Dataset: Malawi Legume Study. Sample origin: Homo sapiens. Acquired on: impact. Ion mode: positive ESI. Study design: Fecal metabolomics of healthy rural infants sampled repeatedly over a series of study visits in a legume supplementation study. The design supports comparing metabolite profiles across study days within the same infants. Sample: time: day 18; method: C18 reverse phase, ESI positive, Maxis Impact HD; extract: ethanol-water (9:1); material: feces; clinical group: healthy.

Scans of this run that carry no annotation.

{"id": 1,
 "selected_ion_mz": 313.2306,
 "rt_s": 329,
 "mz": [313.230,149.058,145.006,99.986,274.898,300.125,242.182,232.927,296.229,206.038,131.079,272.036,293.074,307.926,295.218,195.097,292.950,308.898,289.997,271.109,281.823,117.998,123.114,124.075,193.145,252.189,276.255,189.111],
 "rel": [999,305,89,85,73,71,69,67,67,65,62,62,62,62,60,58,58,58,53,51,49,47,47,47,47,47,47,45]}

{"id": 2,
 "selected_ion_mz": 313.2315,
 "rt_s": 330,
 "mz": [313.231,149.058,81.068,296.291,282.901,202.165,293.215,303.269,152.948,199.088,284.108,149.039,254.039,186.997,266.900,137.056,149.019,237.103,269.181,120.990,280.229,298.915,137.133,230.883,311.140,258.875,295.204,266.878],
 "rel": [999,207,92,88,87,61,58,54,52,50,49,45,45,43,43,40,40,38,38,36,36,36,34,34,34,32,32,31]}

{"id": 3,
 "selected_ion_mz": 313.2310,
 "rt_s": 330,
 "mz": [313.231,149.057,93.068,81.067,199.154,293.196,204.997,85.053,311.129,135.104,175.089,173.116,105.031,111.004,263.150,233.900,153.125,159.077,160.923,260.107,269.829,307.122,275.176,293.830,187.114,207.011,271.111,293.238],
 "rel": [999,156,47,40,40,40,38,37,37,36,36,33,32,32,32,30,27,27,27,27,27,27,26,26,25,25,25,25]}

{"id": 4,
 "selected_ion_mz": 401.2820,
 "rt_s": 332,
 "mz": [401.278,399.303,399.210,286.866,383.323,321.180,185.004,212.050,109.097,347.143,135.003,193.016,245.139,257.042,269.182,153.051,247.933,310.844,315.177,340.754,365.017,85.063,133.970,147.005,166.079,213.097,255.135,241.820],
 "rel": [999,145,136,118,92,90,65,65,62,62,58,58,58,58,58,55,55,55,53,51,51,48,48,46,46,46,46,44]}

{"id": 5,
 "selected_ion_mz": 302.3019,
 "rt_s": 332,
 "mz": [282.276,283.277,302.299,284.293,264.264,285.292,252.267,95.084,83.083,254.278],
 "rel": [999,359,273,202,79,50,44,35,28,27]}

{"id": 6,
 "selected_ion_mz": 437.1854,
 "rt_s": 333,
 "mz": [299.257,437.187,300.258,393.185,393.038,140.066,388.034,427.738,435.323,85.065,85.102,95.083,175.130,284.286,354.227,398.216,170.975,228.018,263.196,290.156,332.055,151.998,219.980,340.417,122.082,182.093,379.182,268.260],
 "rel": [999,757,149,136,113,95,85,85,82,77,77,75,75,72,72,72,70,70,67,67,67,62,62,62,59,57,57,54]}

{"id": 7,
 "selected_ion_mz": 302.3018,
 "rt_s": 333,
 "mz": [282.275,283.278,284.290,302.301,252.269,285.296,253.269,264.267,265.255,97.098,109.099,240.265,266.273,254.280],
 "rel": [999,406,337,205,113,42,39,34,32,31,26,25,24,21]}

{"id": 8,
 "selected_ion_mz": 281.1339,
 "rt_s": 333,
 "mz": [252.268,264.266,136.929,95.084,258.066,90.975,109.101,192.961,85.033,265.252,81.069,83.047,194.041,204.972,213.169,264.216,96.078,102.055,174.899,133.060,138.085,238.250,256.003,173.956,211.972,220.136,272.900,257.937],
 "rel": [999,772,322,233,174,148,148,148,143,143,137,137,137,127,116,116,111,111,111,106,106,106,106,95,95,95,95,90]}

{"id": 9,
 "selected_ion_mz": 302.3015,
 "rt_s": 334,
 "mz": [282.275,302.303,283.280,284.289,252.263,264.265,285.296,254.281,253.267,300.288,282.224,266.280,109.100,211.202,95.081],
 "rel": [999,408,340,272,65,64,59,53,50,49,37,34,23,22,21]}

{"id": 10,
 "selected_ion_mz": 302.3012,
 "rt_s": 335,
 "mz": [282.276,302.301,283.280,284.291,252.264,264.267,285.293,83.084,81.069,266.277,82.065,95.087,121.099,300.284,254.275,253.264],
 "rel": [999,365,332,330,112,58,56,40,33,30,24,23,23,22,21,20]}

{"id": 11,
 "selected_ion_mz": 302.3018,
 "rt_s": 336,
 "mz": [282.275,302.301,283.277,284.289,285.295,252.265,95.084,253.266,254.279,264.263,266.282,300.284,83.086,283.243,211.208],
 "rel": [999,469,306,188,118,100,51,47,45,41,32,28,25,22,20]}

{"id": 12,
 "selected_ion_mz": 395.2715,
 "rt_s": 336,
 "mz": [395.268,85.028,301.185,337.922,347.177,292.901,351.099,151.971,156.078,325.115,287.055,286.113,366.834,327.866,359.184,324.881,329.197,316.150,323.294,155.001,333.250],
 "rel": [999,106,106,103,100,86,86,80,77,77,74,71,68,65,62,53,53,50,50,47,47]}

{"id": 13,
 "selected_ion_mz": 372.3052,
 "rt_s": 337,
 "mz": [372.306,85.026,144.100,331.911,347.204,353.195,217.108,352.274,238.046,275.005,307.008,182.950,332.896,342.990,209.147,97.099,269.261,229.186,264.236,335.196,116.073,201.013,329.200,340.098,217.999,264.183,324.197,115.085],
 "rel": [999,409,142,139,122,116,113,113,97,97,93,90,90,90,87,84,84,81,81,81,77,77,74,74,71,71,71,68]}

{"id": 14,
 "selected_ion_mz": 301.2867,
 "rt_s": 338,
 "mz": [282.276,283.277,284.291,264.265,252.266,81.068,95.084,83.084,253.268,254.277,109.098,285.293],
 "rel": [999,231,154,91,64,39,34,31,27,23,23,22]}

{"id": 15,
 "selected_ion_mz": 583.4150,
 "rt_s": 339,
 "mz": [311.186,583.416,329.196,347.207,330.202,312.187,293.175,348.209,294.177,352.220,349.196,566.408,334.199,329.126,575.200,333.191,336.148,191.148,539.113,341.277,118.000,275.245,365.220,429.311,540.279],
 "rel": [999,935,892,628,200,187,137,131,37,32,30,29,27,25,24,24,22,22,21,21,20,20,20,20,20]}

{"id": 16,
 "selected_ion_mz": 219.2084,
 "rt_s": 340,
 "mz": [219.207,217.070,195.124,149.129,135.116,213.081,174.110,171.031,107.083,121.102,148.071,123.117,183.081,131.004,165.105,202.033,190.045,82.073,184.100,144.063,144.080,163.148,206.078,154.061,98.102],
 "rel": [999,324,154,134,132,130,123,107,105,80,76,65,65,56,54,54,52,49,49,47,47,47,47,45,43]}

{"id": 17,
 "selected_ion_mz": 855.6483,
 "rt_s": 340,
 "mz": [583.416,584.420,329.196,347.206,311.185,585.424,330.198,293.174,312.186,348.208,317.203,586.430,294.180,329.130],
 "rel": [999,398,350,288,232,110,78,45,42,37,32,26,24,21]}

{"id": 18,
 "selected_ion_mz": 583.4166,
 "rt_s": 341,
 "mz": [583.420,347.208,311.186,329.198,546.312,330.193,581.438,293.168,348.205,548.329,282.275,279.821,164.926,370.229,370.934,149.134,258.154,545.453,547.320,313.185,133.084,345.161,493.138,514.067,214.987,277.078,312.197,397.360],
 "rel": [999,865,841,828,563,152,152,142,136,118,115,112,99,93,93,88,88,88,88,85,83,83,83,83,80,80,80,80]}

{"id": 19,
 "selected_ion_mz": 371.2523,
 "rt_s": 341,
 "mz": [371.254,85.027,135.112,163.108,235.167,329.191,117.071,140.977,175.149,236.175,304.976,226.179,329.227,332.233,241.196,337.138,129.068,287.033,369.346,139.052,347.212,197.132,179.973,219.208,123.079,247.221,313.234,349.115],
 "rel": [999,228,168,125,125,99,83,83,83,83,81,78,76,76,72,72,69,69,67,65,65,62,60,60,58,58,58,55]}

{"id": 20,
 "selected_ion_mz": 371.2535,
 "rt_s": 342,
 "mz": [371.252,235.161,85.026,133.095,369.252,341.802,137.097,175.105,327.651,353.239,143.089,293.174,169.122,326.024,114.092,347.107,134.995,221.130,310.182,159.111,310.152,138.003,177.006,135.115,161.094,313.239,327.182,346.095],
 "rel": [999,121,116,56,38,37,35,35,35,35,34,33,32,32,31,31,30,28,28,27,27,27,27,26,26,26,26,26]}

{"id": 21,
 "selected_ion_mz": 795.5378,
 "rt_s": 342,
 "mz": [795.534,142.939,498.164,208.144,571.162,230.132,514.200,727.853,117.089,497.234,688.036,557.457,594.617,239.939,407.322,791.580,793.532,296.688,448.733,528.280,505.329,757.077,373.915,379.331,454.189,325.114,356.162,613.240],
 "rel": [999,46,44,43,36,35,35,31,30,30,30,28,28,27,27,27,27,26,26,26,25,25,24,24,24,23,23,23]}

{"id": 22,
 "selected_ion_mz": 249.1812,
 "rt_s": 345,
 "mz": [249.182,193.123,212.066,133.065,125.089,141.984,194.130,192.075,124.084,137.054,159.022,245.016,136.007,222.927,143.040],
 "rel": [999,508,133,119,112,109,102,99,85,85,68,68,65,58,55]}

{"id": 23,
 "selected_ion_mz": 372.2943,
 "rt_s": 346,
 "mz": [85.027,370.211,313.239,115.088,131.067,337.051,287.081,176.105,116.068,96.070,154.939,359.018,370.297,348.205,138.135,211.196,306.102,311.229,367.960,352.157,85.100,86.033,145.103,226.152,176.007,179.181,331.209,348.999],
 "rel": [999,678,568,518,444,444,432,419,395,370,358,358,345,333,321,321,284,284,284,271,259,259,259,259,247,247,247,247]}

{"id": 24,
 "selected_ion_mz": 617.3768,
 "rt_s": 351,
 "mz": [617.374,540.000,477.984,558.015,393.964,267.941,289.941,331.944,475.977,290.926,287.940,204.973,172.945,478.968,248.915,333.943,247.927,255.931,455.999,349.953,226.969,327.975,435.972,448.254,184.056,269.936,352.936,397.231],
 "rel": [999,611,559,526,473,440,434,427,421,394,388,375,355,302,256,256,250,250,250,243,237,237,237,237,230,230,230,230]}

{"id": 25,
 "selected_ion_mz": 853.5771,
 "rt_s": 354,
 "mz": [853.576,694.010,349.214,559.553,789.299,117.093,266.224,190.105,228.934,483.165,699.285,579.499,831.033,570.325,793.016,841.366,156.944,211.103,499.297,523.945,727.705,473.110,646.246,803.978,291.056,734.022,302.020,498.249],
 "rel": [999,89,80,80,77,70,70,65,65,65,65,63,63,61,61,61,59,59,56,56,56,54,54,54,51,51,49,49]}

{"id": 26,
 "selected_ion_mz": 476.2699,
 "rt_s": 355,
 "mz": [476.269,433.228,313.272,434.231,474.336,339.286,415.215,183.118,135.117,242.983,425.328,149.101,177.124,220.795,443.229,337.072,369.001,413.695,313.138,327.180,424.175,229.190,329.104,103.076,120.965,180.098,330.817,380.312],
 "rel": [999,334,224,192,93,91,87,85,78,76,76,74,74,74,72,68,68,65,63,63,61,59,59,55,55,55,55,53]}

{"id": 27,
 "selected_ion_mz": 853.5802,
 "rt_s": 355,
 "mz": [853.574,177.104,760.989,310.225,716.490,370.137,759.821,805.007,561.009,265.165,501.367,422.226,317.147,180.005,199.184,371.157,396.217,747.831,556.211,653.925,812.478,760.568,772.777,214.123,498.237,758.642,124.014,377.115],
 "rel": [999,89,72,68,68,66,64,64,60,58,58,56,52,50,50,48,48,48,46,46,46,45,45,43,43,43,41,41]}

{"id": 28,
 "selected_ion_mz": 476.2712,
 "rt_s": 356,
 "mz": [476.270,433.223,339.282,195.002,434.228,473.282,337.271,313.275,124.079,155.028,325.198,230.998,145.996,221.069,435.217,351.045,420.234,173.053,294.278,353.251,376.071,97.954,120.012,136.932,281.097,415.226,354.251,473.332],
 "rel": [999,500,378,192,159,142,132,128,122,111,111,108,105,101,101,95,95,88,84,84,84,81,81,81,81,81,78,78]}

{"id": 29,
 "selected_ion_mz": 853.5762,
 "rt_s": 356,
 "mz": [853.576,476.270,850.635,350.996,147.051,477.258,498.243,274.125,834.177,129.064,398.307,643.005,726.964,143.087,191.031,316.999,508.151,202.080,219.145,306.150,327.178,655.368,821.922,849.017,185.984,481.666,754.778,267.149],
 "rel": [999,76,56,47,41,41,41,38,38,34,34,34,34,33,33,33,33,31,31,31,31,31,31,31,30,30,30,29]}

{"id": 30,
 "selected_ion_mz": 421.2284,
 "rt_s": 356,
 "mz": [421.227,321.139,419.181,355.209,146.982,419.118,337.207,356.216,252.268,321.234,319.184,107.087,361.242,121.091,85.031,340.966,357.119,83.083,203.120,240.165,362.081,384.996,189.040,221.057,341.202,157.081,261.102,81.069],
 "rel": [999,207,99,89,80,48,44,43,41,39,38,33,31,30,29,29,28,26,26,26,26,26,25,24,24,24,24,23]}

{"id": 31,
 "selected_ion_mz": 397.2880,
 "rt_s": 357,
 "mz": [397.288,199.072,355.212,101.097,299.156,337.204,339.249,172.947,346.335,395.153,378.237,136.925,246.995,124.999,83.084,256.162,192.955,245.220,356.241,313.253,389.171,395.238,263.126,337.156,115.081,247.931,339.214,344.166],
 "rel": [999,125,104,77,62,54,51,46,36,30,27,26,26,24,22,22,20,20,20,20,19,19,18,18,17,17,16,16]}

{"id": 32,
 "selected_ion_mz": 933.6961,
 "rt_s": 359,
 "mz": [635.448,355.212,337.201,636.453,356.217,261.100,637.451,343.219,373.218,319.191,338.207,243.088,357.214,374.225,635.346,320.193,636.388,359.203],
 "rel": [999,931,450,364,205,90,86,83,75,66,61,43,36,32,23,23,21,20]}

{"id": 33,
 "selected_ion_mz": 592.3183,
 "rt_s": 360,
 "mz": [301.152,303.166,180.100,302.154,299.137,343.162,466.234,592.313,467.233,304.170,181.101,589.302,344.161,257.126,300.137,309.241,124.077,273.155,213.104,464.204,343.116,166.089,590.312,241.129],
 "rel": [999,384,354,201,187,173,119,75,59,57,56,40,37,36,35,28,28,26,26,24,23,21,21,20]}

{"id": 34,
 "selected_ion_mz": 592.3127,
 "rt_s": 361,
 "mz": [301.152,180.101,303.167,343.162,299.137,592.315,302.153,466.229,304.171,300.142,344.161,589.289,467.237,273.161,231.148,124.077,590.294,227.111,255.149,465.220,242.140,211.130,199.122,181.100,466.192,305.168],
 "rel": [999,380,322,203,200,136,124,99,62,42,40,38,34,34,32,31,31,28,28,28,26,25,25,24,21,20]}

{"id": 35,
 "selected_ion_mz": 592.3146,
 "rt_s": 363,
 "mz": [301.153,180.101,303.167,343.162,302.157,592.311,466.226,299.140,304.170,273.156,300.136,467.230,344.169,259.144,468.248,181.106,464.221,589.341,283.142,227.117],
 "rel": [999,243,235,161,97,87,85,78,75,68,56,50,45,30,28,24,23,21,21,20]}

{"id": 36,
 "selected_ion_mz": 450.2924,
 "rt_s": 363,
 "mz": [313.271,450.296,278.284,282.274,279.283,296.288,436.280,448.268,414.716,182.112,85.096,393.241,81.067,155.007,283.293,165.155,448.336,324.039,310.749,151.085,154.061,235.204,355.210,394.192,109.103,139.148,161.136,185.125],
 "rel": [999,198,137,102,87,83,77,75,73,68,66,66,64,62,62,60,56,53,49,47,47,47,47,45,41,41,41,41]}

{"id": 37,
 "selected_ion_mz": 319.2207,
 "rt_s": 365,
 "mz": [319.219,275.147,293.155,116.985,161.124,139.084,299.250,97.063,317.320,135.118,199.102,285.746,120.019,317.206],
 "rel": [999,210,58,45,43,42,42,35,35,33,33,32,30,30]}

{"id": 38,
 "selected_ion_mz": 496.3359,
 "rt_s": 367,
 "mz": [496.336,184.071,104.105,313.270,185.076,124.997,451.276,316.184,255.101,452.269,478.334,447.308,275.151,494.363,97.065,141.102,247.001,164.076,489.328,140.070,163.010,257.213,493.354,254.099,434.272,481.370,494.310,258.103],
 "rel": [999,695,208,83,72,70,57,43,38,38,37,36,35,34,32,30,29,28,28,27,27,26,25,24,24,24,24,23]}

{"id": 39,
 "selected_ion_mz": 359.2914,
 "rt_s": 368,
 "mz": [359.291,135.116,149.131,163.147,195.137,177.161,341.281,249.182,209.153,323.271,121.101,95.085,245.224,81.069,109.101,263.196,181.121,189.165,177.127,203.179,223.168,133.100,137.131,191.179,147.116,169.119,161.131,235.166],
 "rel": [999,241,212,134,125,115,114,113,112,100,99,94,83,80,77,77,63,57,57,57,54,54,51,47,47,47,43,41]}

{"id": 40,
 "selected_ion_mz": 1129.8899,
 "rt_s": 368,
 "mz": [359.291,753.594,360.294,754.599,341.281,735.587,195.137,755.600,323.270,163.147,177.162,149.132,263.198,249.181,135.115,736.588,361.297,245.226,209.152,342.282,223.166,277.217,191.178,237.182],
 "rel": [999,296,247,166,122,68,61,52,50,47,37,37,35,35,32,29,26,24,24,23,22,22,21,20]}

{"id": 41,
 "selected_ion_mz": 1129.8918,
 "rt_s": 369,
 "mz": [359.291,753.598,360.295,754.598,341.280,735.583,195.135,209.152,736.586,361.295,263.201,177.162,181.120,755.598,163.147,135.115,203.176,249.182,277.211,223.168,149.129,323.271,342.288,245.220,264.198],
 "rel": [999,298,202,161,155,105,57,51,49,47,42,40,40,40,38,38,37,36,36,32,32,32,28,20,20]}

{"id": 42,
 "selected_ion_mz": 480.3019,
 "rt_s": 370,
 "mz": [339.284,480.308,340.289,451.262,341.299,419.247,462.300,433.258,84.969,143.970,340.227,444.167,412.851,463.303,341.275,145.127,133.969,98.865,341.212,236.118,308.287,381.724,464.299,160.077,352.172,164.150,189.005,198.111],
 "rel": [999,760,344,244,147,139,119,117,114,111,111,108,105,103,94,89,83,80,80,78,78,78,75,72,72,69,69,69]}

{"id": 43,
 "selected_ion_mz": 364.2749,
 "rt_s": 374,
 "mz": [364.280,362.177,163.073,272.934,181.119,326.253,124.081,331.213,126.132,295.157,315.284,221.024,305.300,152.057,303.949,263.033,316.809],
 "rel": [999,121,97,87,74,71,69,69,66,61,55,53,50,47,47,45,42]}

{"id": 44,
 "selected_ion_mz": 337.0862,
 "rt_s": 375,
 "mz": [212.147,277.102,314.130,131.027,167.033,264.271,163.002,258.830,257.135,171.058,221.083,312.176,235.082,177.011,180.106,244.078,330.283,263.166,126.094],
 "rel": [999,885,885,828,828,828,799,799,742,714,714,714,685,656,599,542,514,485,457]}

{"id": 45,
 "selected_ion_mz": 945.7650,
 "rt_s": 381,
 "mz": [345.236,346.239,645.500,641.490,646.502,640.485,357.229,339.219,340.222,643.475,639.483,358.233,347.242],
 "rel": [999,202,138,71,63,47,44,41,34,27,25,24,24]}

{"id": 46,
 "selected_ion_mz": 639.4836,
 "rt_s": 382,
 "mz": [339.219,639.484,357.230,375.239,340.223,358.231,321.210,376.245,322.203,345.230,337.104,359.237],
 "rel": [999,843,803,422,196,174,115,96,34,23,21,20]}

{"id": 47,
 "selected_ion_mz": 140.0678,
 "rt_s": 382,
 "mz": [140.067,95.088,114.089,121.104,96.078,135.997,81.068,93.067],
 "rel": [999,162,73,64,57,45,40,30]}

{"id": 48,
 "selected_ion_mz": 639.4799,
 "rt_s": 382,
 "mz": [639.484,357.230,339.220,375.237,358.231,340.221,321.206,376.242,337.104,322.213,341.231,359.229,380.233,323.246,345.250,362.230],
 "rel": [999,713,646,274,145,129,117,86,51,42,35,23,22,17,16,16]}

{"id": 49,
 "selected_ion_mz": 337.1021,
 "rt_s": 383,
 "mz": [337.103,105.058,151.093,321.235,179.091,133.082,288.082,139.079,186.087,254.107,320.276,321.211,162.111,318.300,227.141,265.251,189.087,192.072,280.264,285.117,319.225],
 "rel": [999,30,27,21,20,19,17,16,16,16,15,15,14,14,14,14,11,11,11,11,11]}

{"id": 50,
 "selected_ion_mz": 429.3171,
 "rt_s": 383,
 "mz": [429.318,427.357,375.238,339.214,426.362,358.229,85.028,359.211,427.203,368.293,322.214,333.165,340.223,367.209,420.748,427.291,151.073,122.104,357.231,373.137,150.061,318.253,376.181,411.315,113.109,357.277,407.184,159.057],
 "rel": [999,255,101,95,92,84,74,70,66,65,59,57,57,57,52,52,50,47,47,47,45,45,45,45,41,40,40,38]}

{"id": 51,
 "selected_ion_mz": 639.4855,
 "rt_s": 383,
 "mz": [639.483,357.228,339.221,375.240,358.233,340.223,321.208,376.244,322.212,337.097,637.449,362.224,373.221,179.822,359.224,337.200,343.215,345.716,321.053,355.216,341.243,124.083,357.178,377.251,395.858,492.841,292.257],
 "rel": [999,920,907,418,177,164,144,116,77,62,44,36,30,29,28,27,25,25,24,23,22,21,21,21,20,20,19]}
